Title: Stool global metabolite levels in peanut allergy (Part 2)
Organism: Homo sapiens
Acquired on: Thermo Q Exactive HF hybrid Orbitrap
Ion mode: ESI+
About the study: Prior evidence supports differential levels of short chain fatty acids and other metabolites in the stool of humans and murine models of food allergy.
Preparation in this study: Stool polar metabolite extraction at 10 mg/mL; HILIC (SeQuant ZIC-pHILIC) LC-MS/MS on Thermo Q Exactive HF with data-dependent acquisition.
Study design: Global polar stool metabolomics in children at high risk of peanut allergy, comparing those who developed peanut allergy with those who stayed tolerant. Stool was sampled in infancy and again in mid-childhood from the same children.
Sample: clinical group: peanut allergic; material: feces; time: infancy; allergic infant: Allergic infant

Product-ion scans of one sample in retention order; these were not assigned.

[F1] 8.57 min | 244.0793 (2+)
78.2157 7, 81.7336 6, 84.0451 8, 86.3579 5,
95.0244 6, 97.0293 12, 112.0508 204, 130.0503 26,
180.0661 5, 203.0529 6, 226.0454 5, 226.0692 108,
226.1186 6, 244.0791 999

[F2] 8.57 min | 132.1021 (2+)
69.0707 84, 86.0971 999, 132.1026 55

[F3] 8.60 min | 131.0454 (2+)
85.0403 999, 131.0452 325

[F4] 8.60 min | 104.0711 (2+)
52.1417 187, 54.2710 158, 54.3413 208, 56.0502 284,
57.0346 200, 58.0661 329, 58.9347 160, 59.2243 163,
60.5993 171, 61.0116 999, 77.4399 230, 77.5270 202,
77.5511 210, 77.7229 196, 77.7891 178, 77.9397 245,
80.9820 288, 84.9192 249, 86.0609 926, 86.3626 264,
87.0449 315, 89.9367 213, 93.1189 196, 104.0713 886,
107.8784 184

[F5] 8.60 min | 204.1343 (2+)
53.0394 23, 56.0504 28, 60.0452 61, 68.0502 29,
69.0343 49, 70.0658 26, 71.0498 25, 80.0502 35,
81.0340 48, 84.0451 187, 96.0449 212, 97.0289 59,
98.0606 116, 108.0446 26, 109.0289 48, 126.0551 394,
127.0393 38, 138.0550 999, 144.0656 412, 158.1288 28,
168.0656 230, 186.0761 183, 204.1343 145

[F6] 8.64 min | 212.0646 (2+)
58.0660 674, 59.0500 121, 72.0816 539, 88.0764 142,
90.0920 375, 123.0113 351, 151.0479 587, 168.0683 134,
169.0584 999, 195.0375 138, 212.0655 685

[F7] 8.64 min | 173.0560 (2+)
59.0612 191, 83.0610 29, 85.0403 622, 86.0971 69,
101.0714 236, 117.0663 35, 131.0453 999, 145.0604 51

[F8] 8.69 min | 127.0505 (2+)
81.0454 999, 127.0504 298

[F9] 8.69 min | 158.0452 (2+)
60.0452 110, 70.0295 201, 71.0135 20, 74.0243 60,
80.9797 22, 82.0534 20, 83.0565 80, 83.0611 32,
84.0642 91, 88.0399 999, 94.0657 106, 98.0240 38,
99.0082 144, 111.0559 84, 112.0593 434, 112.0761 74,
116.0344 72, 130.0500 111, 140.0707 189, 141.0005 37

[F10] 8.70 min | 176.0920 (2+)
71.0498 32, 75.0011 31, 78.1270 33, 78.1340 34,
78.2061 37, 84.0451 375, 84.0813 99, 85.3928 35,
85.5976 36, 86.0608 37, 88.0398 100, 89.0435 43,
112.0761 597, 113.0599 94, 129.1052 56, 130.0499 34,
130.0863 745, 130.1222 32, 131.0536 48, 133.0613 46,
134.0646 47, 140.0704 95, 141.0546 130, 153.4622 48,
158.0810 482, 159.0483 194, 159.0632 50, 176.0918 999

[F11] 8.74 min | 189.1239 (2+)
60.0816 527, 70.0659 86, 77.9385 22, 78.1629 28,
78.1730 22, 78.1786 22, 81.6747 20, 84.0451 111,
85.0288 96, 85.4282 24, 85.4397 23, 89.4593 24,
102.0555 22, 114.0915 93, 126.0916 82, 130.0501 999,
143.1181 51, 146.0450 65, 147.0634 26, 189.1237 330

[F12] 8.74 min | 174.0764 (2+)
68.0503 74, 70.0659 32, 71.0500 77, 77.5732 27,
81.0624 26, 82.0659 65, 84.7346 27, 84.7745 23,
84.7870 22, 85.0404 29, 86.0435 53, 86.0609 93,
86.3536 24, 88.7799 28, 92.9750 22, 93.0558 22,
100.0764 206, 110.0968 25, 114.0554 110, 128.0708 999,
128.1070 66, 131.0452 26, 132.0485 99, 132.0660 100,
156.0661 37, 156.1022 32, 159.0493 22, 174.0762 417

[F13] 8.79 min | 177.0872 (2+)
70.0659 578, 71.0499 999, 88.0764 120, 99.0447 25,
113.0796 42, 114.0553 138, 117.0549 101, 131.0814 400,
134.0813 179, 159.0842 20, 160.0607 222, 177.0887 108

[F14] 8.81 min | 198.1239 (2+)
60.0817 271, 68.0503 182, 74.0973 38, 95.0610 999,
154.1339 878, 198.1239 449

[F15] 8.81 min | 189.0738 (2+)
60.0816 459, 69.0344 22, 70.0660 345, 72.0450 27,
72.0816 72, 74.0242 27, 78.2526 24, 78.3278 20,
78.4348 21, 84.0451 129, 84.0814 108, 85.0288 152,
85.5583 21, 102.0555 31, 114.0916 368, 116.0711 26,
126.0917 240, 130.0500 999, 130.0864 54, 143.1183 193,
146.0450 65, 172.0965 20, 189.0731 704

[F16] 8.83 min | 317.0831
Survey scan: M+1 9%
78.9605 5, 299.0729 6, 317.0843 999

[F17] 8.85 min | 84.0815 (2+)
51.1537 6, 51.7618 6, 55.0551 11, 56.0503 153,
67.0549 10, 69.5181 6, 77.7373 7, 77.8188 6,
77.9360 7, 81.1697 6, 81.3997 6, 84.0814 999,
88.9220 6, 89.1573 6, 93.1111 6, 97.7578 6,
98.0707 6

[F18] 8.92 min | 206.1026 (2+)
56.0503 141, 58.0660 56, 68.0502 67, 71.2458 16,
77.6846 17, 81.0507 19, 81.0619 17, 84.0450 322,
84.7515 16, 85.0291 23, 93.0165 17, 96.0812 275,
102.0554 26, 107.8778 21, 124.0761 95, 132.0446 300,
138.0545 16, 140.0603 16, 142.0864 245, 146.0823 20,
160.0969 486, 162.0548 108, 170.0812 590, 178.0500 258,
188.0915 245, 189.0741 49, 206.1024 999, 219.0160 20

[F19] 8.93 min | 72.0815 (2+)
53.0394 43, 55.0551 861, 56.0502 41, 57.0581 241,
72.0815 999

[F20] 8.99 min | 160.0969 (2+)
56.0504 14, 68.0502 10, 70.0659 326, 72.0816 28,
73.0848 15, 84.0812 10, 86.0605 11, 88.0762 15,
96.0812 15, 114.0552 28, 114.0917 312, 142.0863 50,
160.0969 999

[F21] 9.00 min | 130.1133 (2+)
56.0503 37, 84.0815 999

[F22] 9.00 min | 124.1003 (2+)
59.0685 175, 77.0920 999, 124.0990 31

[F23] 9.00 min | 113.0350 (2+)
54.1276 7, 68.0136 10, 71.8464 8, 74.9522 8,
78.2472 7, 78.2856 8, 81.7583 8, 85.5183 7,
95.0246 342, 113.0349 999, 131.7033 10

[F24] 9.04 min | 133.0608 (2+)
54.1249 50, 58.9340 42, 70.6932 42, 72.0453 203,
72.2426 53, 72.2862 51, 73.0403 253, 75.3014 42,
78.5935 46, 78.6096 55, 78.6322 48, 78.6517 70,
78.6610 54, 78.6757 46, 78.6931 46, 78.7056 57,
82.1413 56, 82.1909 44, 85.0848 157, 85.9166 44,
85.9359 44, 85.9746 44, 87.1003 57, 89.9780 41,
90.0555 875, 94.3588 53, 115.0505 999, 154.8094 41

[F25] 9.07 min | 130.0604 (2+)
56.0503 40, 84.0814 999

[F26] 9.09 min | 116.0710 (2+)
70.0659 999, 116.0709 276

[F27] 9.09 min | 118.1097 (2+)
55.0551 134, 72.0816 999

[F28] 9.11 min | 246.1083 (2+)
73.0292 105, 114.0665 999, 246.1085 594

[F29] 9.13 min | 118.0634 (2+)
55.0551 162, 72.0815 999

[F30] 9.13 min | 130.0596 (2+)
56.0503 36, 84.0814 999

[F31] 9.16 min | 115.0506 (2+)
55.0187 249, 56.0140 27, 61.0405 59, 70.0295 251,
72.0452 180, 73.0404 999, 77.8627 22, 77.9367 24,
87.0557 20, 98.0239 215, 115.0505 683

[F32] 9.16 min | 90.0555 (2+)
57.1945 59, 61.0292 80, 66.2112 62, 68.9267 69,
68.9318 59, 68.9365 67, 68.9411 60, 69.0533 58,
71.8717 74, 71.9529 74, 72.0452 515, 72.0814 806,
73.0849 88, 74.8658 79, 74.9283 72, 74.9510 72,
74.9630 82, 77.9374 60, 78.1870 71, 78.3460 67,
78.3721 63, 85.4808 66, 85.5135 58, 85.5299 83,
85.6304 81, 90.0555 999, 93.9868 69, 107.8803 78

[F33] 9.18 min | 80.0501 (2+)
53.0395 15, 80.0502 999

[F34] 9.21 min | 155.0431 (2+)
50.1345 49, 58.9338 66, 67.0550 45, 70.6917 68,
74.7747 52, 77.9846 44, 78.0013 49, 78.0254 72,
78.0604 68, 78.1164 55, 78.2626 49, 79.4059 48,
81.4862 57, 81.5672 59, 85.2297 58, 85.2484 60,
85.3592 56, 85.4164 73, 86.3601 70, 89.2981 55,
93.7128 54, 107.8710 54, 112.0373 444, 114.0679 62,
114.0916 81, 138.0161 106, 155.0427 999

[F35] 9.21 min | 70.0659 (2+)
68.0504 16, 70.0659 999

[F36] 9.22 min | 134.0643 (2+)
58.9329 124, 64.4123 107, 73.0487 139, 74.8397 104,
74.8811 122, 74.8924 106, 78.0714 104, 78.1710 104,
78.1760 114, 78.2553 119, 81.6260 110, 81.6820 102,
85.3295 98, 85.3602 102, 85.3764 120, 85.3921 115,
85.4357 99, 88.0767 144, 89.3803 108, 90.0558 310,
91.0530 111, 91.0588 700, 107.8754 126, 116.0541 999,
121.7790 101, 131.4861 109, 131.4966 139, 153.3715 156

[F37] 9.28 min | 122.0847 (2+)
75.0764 999, 122.0847 338

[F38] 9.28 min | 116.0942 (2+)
70.0659 999

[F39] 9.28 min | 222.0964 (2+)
58.9324 28, 60.0454 106, 69.0343 46, 70.0660 39,
77.7486 30, 77.9379 33, 80.0501 28, 81.0344 45,
81.2031 35, 81.2283 29, 84.0450 325, 84.9371 33,
88.9570 27, 89.0078 27, 93.2447 32, 96.0448 260,
97.0288 45, 98.0608 136, 107.8718 31, 109.0291 26,
126.0551 574, 127.0394 30, 138.0550 999, 144.0656 395,
168.0657 443, 186.0759 551, 204.0870 600, 222.0974 37

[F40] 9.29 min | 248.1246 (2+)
70.0659 459, 114.0669 34, 116.0710 999

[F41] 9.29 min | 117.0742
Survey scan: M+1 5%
70.0660 257, 71.0693 999, 117.0745 376

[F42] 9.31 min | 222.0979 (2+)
53.0396 34, 60.0454 97, 69.0344 51, 74.5481 39,
81.0344 37, 81.1837 28, 81.3274 26, 84.0452 226,
84.9392 26, 85.1239 31, 89.0984 26, 96.0449 215,
97.0289 38, 97.9706 28, 98.0608 120, 109.0290 28,
113.9280 26, 126.0551 517, 132.6340 28, 138.0551 999,
138.5579 28, 144.0657 404, 168.0655 401, 186.0762 559,
198.2922 26, 204.0869 580, 219.2513 26, 222.0969 46

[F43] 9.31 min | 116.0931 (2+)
70.0659 999

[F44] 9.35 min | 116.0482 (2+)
70.0658 999

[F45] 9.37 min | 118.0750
55.0550 140, 70.0658 383, 71.0692 48, 72.0814 999,
118.0755 137

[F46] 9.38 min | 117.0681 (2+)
70.0658 290, 71.0691 999

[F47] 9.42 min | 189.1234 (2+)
56.0503 28, 84.0814 755, 126.0915 999, 130.0863 28,
143.1179 106, 189.1234 275

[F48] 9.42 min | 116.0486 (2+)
70.0659 999

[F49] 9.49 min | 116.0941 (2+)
70.0659 999

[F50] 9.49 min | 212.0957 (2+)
58.0660 61, 72.0816 47, 88.0764 16, 90.0919 33,
123.0112 26, 167.0874 10, 168.0690 12, 212.0951 999

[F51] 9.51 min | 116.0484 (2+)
70.0659 999
